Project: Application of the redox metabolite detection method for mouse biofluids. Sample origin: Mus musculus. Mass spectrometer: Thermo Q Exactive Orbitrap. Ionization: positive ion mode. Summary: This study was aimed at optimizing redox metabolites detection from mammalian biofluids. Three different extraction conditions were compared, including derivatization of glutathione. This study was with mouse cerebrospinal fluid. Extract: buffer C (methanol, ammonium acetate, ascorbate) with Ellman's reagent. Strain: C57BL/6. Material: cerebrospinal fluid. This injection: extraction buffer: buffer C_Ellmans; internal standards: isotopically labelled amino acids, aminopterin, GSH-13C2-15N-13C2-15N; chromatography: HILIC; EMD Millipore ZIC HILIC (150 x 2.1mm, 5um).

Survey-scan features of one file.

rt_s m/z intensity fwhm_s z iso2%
727 169.086 2.1e4 11 - -
727 128.071 1.7e4 9 - -
729 318.967 9.7e4 31 - -
729 345.050 7.5e4 24 1 -
729 236.998 6.1e4 31 - -
729 259.939 5.2e4 22 - -
729 482.938 3.1e4 20 - -
729 663.920 2.8e4 13 - -
729 154.086 2.5e4 66 - -
729 238.180 2.4e4 15 - -
729 480.914 2.4e4 17 - -
729 338.011 2.1e4 15 - -
729 351.937 1.9e4 9 - -
729 166.097 1.6e4 9 - -
731 302.989 8.8e4 31 - -
731 499.950 7.6e4 17 1 -
731 483.973 6.2e4 20 1 -
731 180.110 3.2e4 33 - -
731 174.998 3.1e4 66 - -
731 457.973 2.4e4 20 - -
731 361.027 2.3e4 13 - -
731 280.162 2.3e4 20 - -
731 122.096 2.3e4 13 - -
733 284.991 9.6e4 22 - -
733 232.042 6.7e4 37 - -
733 278.974 6.0e4 24 - -
733 250.050 5.4e4 24 - -
733 304.023 5.3e4 24 - -
733 261.120 4.1e4 37 - -
733 150.128 4.0e4 59 - -
733 394.352 3.7e4 44 - -
733 679.897 3.5e4 15 - -
733 440.942 3.4e4 11 - -
733 359.079 3.3e4 9 - -
733 476.934 3.1e4 9 - -
733 685.915 3.0e4 11 - -
733 468.389 2.7e4 24 - -
733 189.148 2.7e4 9 - -
733 280.104 2.6e4 68 - -
733 457.157 2.6e4 13 - -
733 277.940 2.6e4 13 - -
733 252.123 2.3e4 9 - -
733 220.133 2.2e4 9 - -
733 196.105 2.2e4 11 - -
733 486.922 2.0e4 9 - -
733 686.199 2.0e4 11 - -
733 127.112 1.9e4 9 - -
733 332.999 1.7e4 17 - -
733 460.268 1.6e4 9 - -
736 295.951 3.5e4 26 - -
736 600.004 3.1e4 15 - -
736 157.122 3.1e4 79 - -
736 526.431 3.0e4 17 - -
736 343.912 2.8e4 33 - -
736 109.101 2.7e4 44 - -
736 185.117 2.3e4 22 - -
736 458.923 2.1e4 13 - -
736 180.102 1.7e4 9 - -
738 434.140 4.6e4 15 - -
738 384.938 3.4e4 28 - -
738 122.060 2.5e4 31 - -
738 153.127 2.2e4 68 - -
738 139.075 2.1e4 22 - -
738 220.182 2.0e4 22 - -
738 234.149 2.0e4 18 - -
740 165.087 6.9e4 20 - -
740 301.955 5.5e4 28 - -
740 218.988 5.3e4 13 - -
740 498.916 4.0e4 24 - -
740 236.113 3.6e4 50 - -
740 349.929 3.3e4 31 - -
740 758.219 3.1e4 83 - -
740 160.181 3.0e4 48 - -
740 221.003 2.7e4 31 - -
740 327.252 2.7e4 28 - -
740 168.123 2.6e4 28 - -
740 464.143 2.4e4 26 - -
740 166.097 2.3e4 33 - -
740 278.268 2.2e4 48 - -
740 580.322 2.2e4 17 - -
740 116.107 2.1e4 17 - -
740 374.062 2.1e4 20 - -
740 143.154 2.0e4 9 - -
740 431.383 1.9e4 11 - -
740 111.055 1.9e4 13 - -
740 140.126 1.8e4 13 - -
740 170.117 1.8e4 9 - -
742 521.381 3.5e4 44 - -
742 177.039 3.1e4 13 - -
742 115.123 2.9e4 24 - -
742 230.139 2.3e4 9 - -
742 117.139 2.1e4 11 - -
742 361.365 2.0e4 15 - -
742 137.096 2.0e4 9 - -
744 138.055 2.8e4 53 - -
744 445.119 2.4e4 48 - -
744 142.086 2.4e4 15 - -
744 336.310 2.1e4 20 - -
744 118.050 2.0e4 9 - -
744 139.087 2.0e4 18 - -
744 181.122 2.0e4 11 - -
744 759.219 1.9e4 11 - -
747 532.384 5.8e4 68 - -
747 415.211 3.6e4 175 - -
747 145.170 2.5e4 18 - -
747 277.179 2.4e4 24 - -
747 238.180 2.2e4 11 - -
747 157.086 2.2e4 9 - -
747 158.117 2.2e4 13 - -
747 112.039 2.1e4 9 - -
747 573.490 2.1e4 9 - -
747 237.169 2.1e4 11 - -
747 375.937 2.1e4 15 - -
749 322.295 3.4e4 126 - -
749 210.196 3.2e4 28 - -
749 127.075 2.8e4 66 - -
749 364.136 2.3e4 11 - -
751 164.128 5.3e4 46 - -
751 257.967 2.5e4 13 - -
751 131.085 2.0e4 24 - -
753 298.187 6.1e4 22 - -
753 164.930 4.8e4 113 - -
753 179.064 3.1e4 282 - -
753 437.345 2.8e4 28 - -
753 159.149 2.6e4 44 - -
753 211.169 2.3e4 24 - -
753 512.415 2.3e4 28 - -
753 202.068 1.8e4 13 - -
753 159.065 1.7e4 9 - -
755 198.112 2.8e4 39 - -
755 708.487 2.3e4 24 - -
755 197.017 2.2e4 13 - -
755 203.007 2.2e4 24 - -
755 327.252 2.1e4 20 - -
755 322.910 2.1e4 15 - -
755 193.122 1.8e4 13 - -
758 327.078 3.6e4 11 - -
758 150.027 3.3e4 316 - -
758 195.974 3.2e4 46 - -
758 223.063 2.7e4 79 - -
758 229.235 2.6e4 18 - -
758 220.177 2.5e4 66 - -
758 109.101 2.2e4 11 - -
758 175.112 2.1e4 13 - -
758 220.919 2.0e4 13 - -
758 154.948 1.9e4 9 - -
758 311.944 1.7e4 15 - -
760 493.349 3.8e4 57 - -
760 173.165 3.7e4 146 - -
760 192.138 3.4e4 15 - -
760 140.118 3.0e4 83 - -
760 449.366 2.9e4 22 - -
760 220.133 2.7e4 18 - -
760 372.065 2.7e4 26 - -
760 150.128 2.4e4 9 - -
760 304.299 2.3e4 11 - -
760 242.914 2.2e4 15 - -
760 167.082 2.2e4 39 - -
760 168.138 2.2e4 9 - -
760 180.044 1.8e4 9 - -
760 177.112 1.8e4 13 - -
762 316.188 3.0e4 13 - -
762 268.190 2.0e4 33 - -
762 261.946 1.8e4 9 - -
764 287.221 3.5e4 222 - -
764 118.068 2.6e4 13 - -
764 759.220 2.1e4 9 - -
766 138.091 3.4e4 26 - -
766 166.107 3.1e4 57 - -
766 180.159 2.9e4 18 - -
766 252.123 2.5e4 26 - -
766 166.046 2.4e4 15 - -
766 185.117 2.4e4 50 - -
766 115.123 2.2e4 15 - -
766 156.077 2.2e4 18 - -
766 237.169 2.1e4 13 - -
766 460.269 2.0e4 9 - -
766 266.914 2.0e4 13 - -
766 137.096 1.8e4 24 - -
766 183.149 1.7e4 11 - -
768 418.961 4.6e4 9 - -
768 98.984 4.1e4 105 - -
768 185.092 3.3e4 11 - -
768 221.003 2.9e4 18 - -
768 153.127 2.7e4 77 - -
768 128.071 2.6e4 35 - -
768 220.182 2.4e4 39 - -
768 142.086 2.2e4 20 - -
768 123.080 2.1e4 15 - -
768 157.086 2.0e4 11 - -
768 570.457 1.9e4 22 - -
768 136.076 1.7e4 9 - -
771 122.006 5.5e4 270 - -
771 160.120 2.8e4 31 - -
771 166.064 2.7e4 70 - -
771 102.091 2.5e4 39 - -
771 190.050 2.5e4 39 - -
773 332.999 3.0e4 35 - -
773 217.950 2.5e4 28 - -
773 233.967 2.0e4 33 - -
773 183.138 1.8e4 9 - -
773 280.162 1.8e4 13 - -
775 261.946 2.1e4 13 - -
775 199.108 2.1e4 9 - -
775 175.112 2.0e4 9 - -
775 200.201 2.0e4 13 - -
775 116.107 1.8e4 15 - -
775 417.238 1.7e4 11 - -
777 116.071 7.1e4 26 - -
777 366.066 5.5e4 24 - -
777 371.021 4.2e4 20 - -
777 133.097 3.7e4 24 - -
777 218.895 2.4e4 9 - -
777 112.039 2.1e4 22 - -
777 236.112 2.0e4 9 - -
777 195.138 1.7e4 13 - -
779 83.060 2.8e4 72 - -
779 242.914 2.3e4 9 - -
779 229.235 2.2e4 18 - -
779 230.140 2.2e4 20 - -
779 280.983 2.1e4 15 - -
779 686.199 2.1e4 15 - -
782 115.087 2.9e4 22 - -
782 580.321 2.3e4 15 - -
782 170.117 2.1e4 20 - -
784 139.050 5.4e4 77 - -
784 221.003 2.7e4 11 - -
784 260.912 2.6e4 26 - -
784 166.046 2.5e4 9 - -
784 158.118 2.2e4 31 - -
784 122.060 2.2e4 15 - -
784 226.097 2.0e4 22 - -
784 268.190 1.8e4 11 - -
786 424.363 3.3e4 42 - -
786 148.025 2.9e4 128 - -
786 107.070 2.6e4 88 - -
786 72.081 2.5e4 24 - -
786 117.102 2.5e4 15 - -
786 304.299 2.4e4 13 - -
786 154.086 2.3e4 11 - -
786 138.055 2.2e4 15 - -
786 223.063 2.1e4 13 - -
786 197.154 2.1e4 20 - -
786 189.148 2.0e4 9 - -
786 361.365 2.0e4 11 - -
786 221.017 1.8e4 11 - -
788 125.038 4.4e4 33 - -
788 211.169 2.8e4 53 - -
788 280.162 2.7e4 11 - -
788 332.999 2.7e4 37 - -
788 139.075 2.7e4 22 - -
788 123.080 2.6e4 37 - -
788 183.102 2.6e4 22 - -
788 305.268 2.4e4 46 - -
788 237.169 2.3e4 13 - -
788 131.086 2.2e4 24 - -
788 277.179 1.9e4 9 - -
788 472.339 1.8e4 9 - -
788 196.105 1.6e4 9 - -
790 274.994 3.2e4 50 - -
790 488.300 2.9e4 53 - -
790 460.269 2.5e4 22 - -
790 159.149 2.3e4 20 - -
790 372.065 2.3e4 28 - -
790 126.091 2.2e4 11 - -
790 193.122 2.1e4 26 - -
790 164.920 2.1e4 9 - -
790 159.065 1.7e4 9 - -
793 418.961 9.7e4 7 - -
793 185.092 8.6e4 7 - -
793 101.071 3.7e4 26 - -
793 261.121 3.2e4 42 - -
793 111.055 3.1e4 88 - -
793 408.272 2.9e4 22 - -
793 236.113 2.7e4 20 - -
793 129.066 2.7e4 20 - -
793 327.253 2.5e4 20 - -
793 297.057 2.4e4 11 - -
793 144.102 2.3e4 13 - -
793 145.170 2.2e4 22 - -
793 238.180 2.2e4 13 - -
793 217.107 2.1e4 11 - -
793 125.107 2.1e4 13 - -
793 187.945 1.7e4 9 - -
795 178.123 2.8e4 48 - -
795 185.154 2.4e4 33 - -
795 222.112 2.2e4 15 - -
795 380.336 2.1e4 42 - -
795 75.093 1.9e4 13 - -
795 254.175 1.9e4 11 - -
795 127.087 1.9e4 9 - -
795 261.946 1.7e4 15 - -
797 256.263 3.0e4 33 - -
797 115.123 2.9e4 20 - -
797 308.885 2.8e4 76 - -
797 273.960 2.6e4 20 - -
797 220.133 2.2e4 44 - -
797 160.181 2.2e4 15 - -
797 132.102 1.8e4 18 - -
799 161.128 8.6e4 26 - -
799 214.032 5.8e4 69 - -
799 137.984 4.0e4 197 - -
799 189.135 3.4e4 18 - -
799 278.268 2.7e4 11 - -
799 521.381 2.6e4 22 - -
799 708.486 2.3e4 13 - -
799 234.149 2.2e4 11 - -
799 115.075 1.9e4 15 - -
801 203.955 4.7e4 99 - -
801 336.310 2.2e4 11 - -
801 127.112 2.2e4 42 - -
801 218.895 2.0e4 26 - -
801 425.287 1.9e4 13 - -
804 102.091 2.7e4 24 - -
804 90.091 2.6e4 28 - -
804 445.119 2.4e4 22 - -
804 169.086 2.3e4 28 - -
806 340.267 3.2e4 53 - -
806 101.060 2.6e4 22 - -
806 374.062 2.6e4 50 - -
806 215.164 2.2e4 11 - -
806 449.366 2.0e4 26 - -
808 139.018 1.0e5 13 - -
808 493.349 2.8e4 9 - -
808 233.967 2.6e4 28 - -
808 202.069 2.4e4 11 - -
808 212.164 2.3e4 33 - -
808 167.082 2.3e4 22 - -
808 188.129 2.1e4 15 - -
808 128.071 1.8e4 11 - -
810 322.910 3.1e4 26 - -
810 570.457 2.7e4 22 - -
810 181.122 2.5e4 20 - -
810 120.024 2.3e4 28 - -
810 180.159 2.0e4 22 - -
810 221.017 2.0e4 9 - -
812 268.190 2.7e4 22 - -
812 277.179 2.2e4 20 - -
812 220.177 2.1e4 9 - -
812 125.107 2.1e4 13 - -
812 183.138 1.9e4 26 - -
812 122.060 1.8e4 11 - -
814 100.039 2.2e4 13 - -
814 759.219 2.1e4 11 - -
814 154.948 1.9e4 9 - -
817 464.144 2.6e4 9 - -
817 166.064 2.5e4 18 - -
817 142.086 2.3e4 24 - -
817 236.113 2.3e4 13 - -
817 424.363 2.1e4 15 - -
817 173.117 1.8e4 9 - -
819 98.984 4.5e4 72 - -
819 121.040 4.4e4 112 - -
819 186.149 3.7e4 240 - -
819 158.173 3.5e4 44 - -
819 350.326 3.1e4 197 - -
819 202.069 2.2e4 11 - -
819 196.105 2.0e4 11 - -
819 186.912 1.8e4 9 - -
819 118.068 1.8e4 9 - -
819 422.337 1.8e4 9 - -
821 125.038 3.9e4 26 - -
821 236.897 3.7e4 60 - -
821 242.914 3.3e4 37 - -
821 332.005 2.8e4 18 - -
821 322.910 2.4e4 18 - -
821 131.107 2.4e4 20 - -
821 145.170 2.4e4 15 - -
821 183.102 2.4e4 28 - -
821 460.269 2.2e4 13 - -
821 230.175 1.9e4 15 - -
823 220.919 3.2e4 221 - -
823 195.974 3.0e4 149 - -
823 206.067 2.7e4 18 - -
823 372.065 2.7e4 26 - -
823 170.118 2.2e4 37 - -
823 221.017 2.1e4 13 - -
823 127.050 1.9e4 9 - -
825 316.188 4.6e4 78 - -
825 244.190 3.3e4 180 - -
825 260.912 2.5e4 20 - -
825 362.210 2.4e4 9 - -
825 394.352 2.4e4 9 - -
825 111.117 2.3e4 11 - -
825 189.149 2.1e4 18 - -
825 164.128 2.1e4 13 - -
825 252.123 1.9e4 13 - -
825 87.044 1.9e4 9 - -
825 166.046 1.8e4 13 - -
825 133.101 1.7e4 13 - -
828 162.929 1.0e5 406 - -
828 244.932 3.6e4 92 - -
828 417.238 1.9e4 13 - -
830 115.123 2.0e4 9 - -
830 196.980 1.8e4 9 - -
832 252.159 3.6e4 143 - -
832 127.075 2.4e4 26 - -
832 218.895 2.4e4 15 - -
832 120.089 2.2e4 15 - -
832 278.269 2.0e4 39 - -
